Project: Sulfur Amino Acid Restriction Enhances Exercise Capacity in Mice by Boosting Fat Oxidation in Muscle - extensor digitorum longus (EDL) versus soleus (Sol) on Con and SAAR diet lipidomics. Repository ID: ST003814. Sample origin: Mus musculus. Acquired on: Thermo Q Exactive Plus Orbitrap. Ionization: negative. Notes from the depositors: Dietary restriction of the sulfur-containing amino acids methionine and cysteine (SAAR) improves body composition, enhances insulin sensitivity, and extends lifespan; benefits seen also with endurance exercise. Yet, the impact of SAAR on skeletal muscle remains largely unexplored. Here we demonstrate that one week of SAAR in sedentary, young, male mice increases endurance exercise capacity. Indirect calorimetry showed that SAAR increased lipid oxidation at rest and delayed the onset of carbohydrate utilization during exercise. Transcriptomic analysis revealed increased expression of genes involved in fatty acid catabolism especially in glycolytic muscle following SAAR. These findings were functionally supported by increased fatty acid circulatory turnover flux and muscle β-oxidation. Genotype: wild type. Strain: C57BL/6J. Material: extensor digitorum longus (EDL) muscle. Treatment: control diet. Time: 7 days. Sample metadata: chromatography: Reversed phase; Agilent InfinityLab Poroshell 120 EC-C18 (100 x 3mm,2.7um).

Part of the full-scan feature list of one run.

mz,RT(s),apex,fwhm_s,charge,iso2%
627.304,934,2.9e5,8,1,-
806.625,934,2.2e5,8,1,-
567.281,934,2.2e5,11,-,-
922.653,934,1.8e5,21,-,-
946.918,934,1.2e5,7,-,-
948.677,935,2.2e5,10,-,-
773.535,935,2.1e5,8,-,-
749.559,936,8.1e5,32,-,-
861.539,936,1.9e5,11,-,-
839.559,936,1.7e5,17,-,-
898.652,936,1.7e5,13,-,-
827.726,936,1.3e5,7,-,-
860.639,938,5.4e5,11,-,-
748.387,938,4.9e5,17,1,-
834.526,938,3.7e5,18,1,-
841.628,938,3.2e5,221,-,-
491.484,938,2.2e5,14,-,-
481.427,938,1.8e5,17,-,-
659.551,938,1.5e5,24,-,-
651.477,939,8.1e5,7,1,30
869.647,939,7.6e5,8,1,-
675.561,939,6.2e5,10,1,29
404.105,939,5.5e5,10,-,-
979.701,939,4.0e5,8,1,57
965.760,939,3.8e5,18,-,-
722.504,939,2.5e5,7,-,-
804.614,939,2.4e5,19,-,-
981.767,939,2.2e5,7,-,-
900.573,939,2.1e5,8,-,-
313.239,939,2.0e5,14,-,-
979.743,939,1.9e5,32,-,-
241.145,939,1.8e5,17,-,-
835.301,939,1.7e5,18,-,-
200.950,939,1.6e5,7,-,-
870.566,939,1.4e5,8,-,-
852.576,939,1.3e5,8,-,-
341.161,939,1.1e5,26,-,-
343.140,939,9.9e4,14,-,-
343.177,939,9.7e4,8,-,-
598.517,941,8.2e5,14,1,-
672.488,941,7.5e5,10,1,-
645.469,941,7.5e5,8,1,34
411.158,941,6.4e5,10,1,29
341.109,941,6.3e5,13,-,-
753.567,941,5.6e5,11,-,-
669.515,941,5.3e5,8,1,-
309.174,941,5.1e5,10,-,-
337.237,941,4.6e5,8,-,-
215.093,941,4.1e5,13,-,-
333.156,941,4.0e5,11,-,-
571.498,941,3.9e5,11,1,34
365.268,941,3.8e5,11,-,-
717.573,941,3.6e5,13,-,-
353.201,941,3.5e5,10,-,-
273.135,941,3.4e5,14,-,-
463.284,941,3.3e5,8,-,-
671.492,941,3.3e5,7,-,-
830.630,941,3.2e5,10,1,-
229.108,941,3.2e5,11,-,-
243.124,941,3.0e5,13,-,-
243.160,941,2.9e5,14,-,-
201.113,941,2.9e5,13,-,-
201.077,941,2.8e5,11,-,-
733.566,941,2.8e5,13,1,-
249.150,941,2.8e5,11,-,-
490.303,941,2.7e5,11,-,-
995.788,941,2.6e5,11,1,-
678.497,941,2.4e5,7,-,-
982.719,941,2.4e5,10,1,-
807.575,941,2.4e5,8,-,-
832.643,941,2.3e5,13,1,-
701.516,941,2.2e5,6,-,-
808.281,941,2.2e5,7,-,-
397.226,941,2.2e5,10,-,-
271.119,941,2.1e5,15,-,-
299.187,941,2.0e5,15,-,-
241.108,941,1.9e5,18,-,-
202.904,941,1.9e5,11,-,-
956.708,941,1.8e5,10,-,-
287.114,941,1.8e5,14,-,-
453.205,941,1.8e5,6,-,-
828.657,941,1.7e5,8,-,-
201.905,941,1.7e5,8,-,-
281.176,941,1.7e5,19,-,-
341.197,941,1.7e5,14,-,-
691.662,941,1.7e5,22,-,-
331.177,941,1.6e5,15,-,-
764.562,941,1.6e5,15,1,-
226.982,941,1.6e5,8,-,-
677.646,941,1.6e5,6,-,-
740.561,941,1.6e5,8,-,-
243.088,941,1.5e5,13,-,-
245.140,941,1.5e5,10,-,-
671.586,941,1.5e5,17,-,-
301.130,941,1.5e5,14,-,-
463.378,941,1.5e5,8,-,-
299.114,941,1.4e5,13,-,-
789.735,941,1.4e5,7,-,-
840.577,941,1.4e5,54,-,-
668.516,941,1.4e5,7,-,-
227.129,941,1.4e5,19,-,-
359.172,941,1.3e5,17,-,-
211.098,941,1.3e5,18,-,-
749.705,941,1.3e5,10,-,-
682.611,941,1.3e5,7,-,-
375.166,941,1.2e5,8,-,-
387.203,941,1.2e5,18,-,-
331.140,941,1.2e5,18,-,-
277.145,941,1.2e5,18,-,-
327.218,941,1.1e5,14,-,-
313.130,941,1.1e5,10,-,-
403.198,941,1.0e5,22,-,-
357.156,941,1.0e5,10,-,-
273.171,941,1.0e5,8,-,-
242.176,942,5.4e5,10,-,-
245.103,942,4.2e5,13,-,-
309.102,942,3.9e5,17,-,-
790.633,942,3.8e5,19,1,-
285.207,942,3.2e5,14,-,-
231.088,942,3.1e5,14,-,-
257.140,942,3.0e5,13,-,-
215.129,942,2.8e5,13,-,-
728.533,942,2.7e5,8,-,-
294.179,942,2.6e5,22,-,-
784.547,942,2.6e5,8,-,-
628.483,942,2.6e5,7,-,-
903.631,942,2.6e5,8,-,-
204.904,942,2.6e5,11,-,-
615.443,942,2.6e5,10,-,-
771.632,942,2.5e5,10,1,-
259.119,942,2.5e5,15,-,-
227.093,942,2.5e5,13,-,-
229.145,942,2.4e5,13,-,-
257.103,942,2.2e5,13,-,-
831.660,942,2.1e5,7,-,-
315.145,942,2.1e5,13,-,-
973.811,942,1.9e5,7,1,-
217.108,942,1.8e5,11,-,-
287.150,942,1.8e5,11,-,-
299.150,942,1.7e5,17,-,-
325.166,942,1.6e5,17,-,-
345.156,942,1.6e5,13,-,-
503.250,942,1.6e5,14,-,-
255.124,942,1.6e5,11,-,-
752.532,942,1.6e5,6,-,-
255.088,942,1.6e5,11,-,-
327.145,942,1.5e5,14,-,-
734.942,942,1.5e5,18,-,-
257.176,942,1.5e5,13,-,-
231.124,942,1.5e5,13,-,-
271.192,942,1.4e5,6,-,-
301.202,942,1.4e5,8,-,-
317.161,942,1.4e5,25,-,-
213.113,942,1.4e5,11,-,-
259.155,942,1.3e5,13,-,-
343.213,942,1.3e5,11,-,-
763.262,942,1.3e5,15,-,-
301.166,942,1.3e5,21,-,-
311.150,942,1.3e5,13,-,-
283.192,942,1.2e5,31,-,-
295.155,942,1.2e5,15,-,-
259.082,942,1.2e5,11,-,-
285.171,942,1.2e5,7,-,-
285.098,942,1.1e5,11,-,-
357.192,942,1.1e5,26,-,-
269.103,942,1.0e5,10,-,-
289.129,942,1.0e5,18,-,-
317.125,942,1.0e5,13,-,-
297.135,942,9.6e4,13,-,-
725.560,943,6.3e5,19,1,-
774.637,943,5.2e5,14,1,-
473.400,943,3.6e5,6,-,-
650.574,943,3.3e5,11,-,-
653.551,943,2.7e5,7,-,-
273.098,943,2.2e5,11,-,-
329.161,943,1.8e5,18,-,-
271.155,943,1.6e5,8,-,-
213.077,943,1.5e5,15,-,-
854.673,943,1.5e5,15,-,-
285.135,943,1.4e5,21,-,-
949.765,943,1.3e5,13,-,-
239.129,943,1.2e5,31,-,-
431.229,943,1.2e5,6,-,-
663.969,943,1.2e5,59,-,-
269.140,943,1.1e5,17,-,-
211.134,943,9.6e4,25,-,-
744.592,945,4.3e5,11,-,-
698.607,945,2.4e5,14,-,-
315.182,945,1.9e5,18,-,-
956.663,945,1.8e5,21,-,-
630.553,945,1.6e5,7,-,-
603.534,945,1.2e5,13,-,-
797.650,946,5.1e5,11,-,-
778.597,946,4.3e5,7,1,-
929.648,946,3.8e5,13,1,53
844.651,946,2.7e5,8,-,-
754.548,946,2.4e5,27,-,-
664.965,946,2.2e5,114,-,-
997.861,946,2.1e5,17,-,-
821.591,946,1.8e5,11,-,-
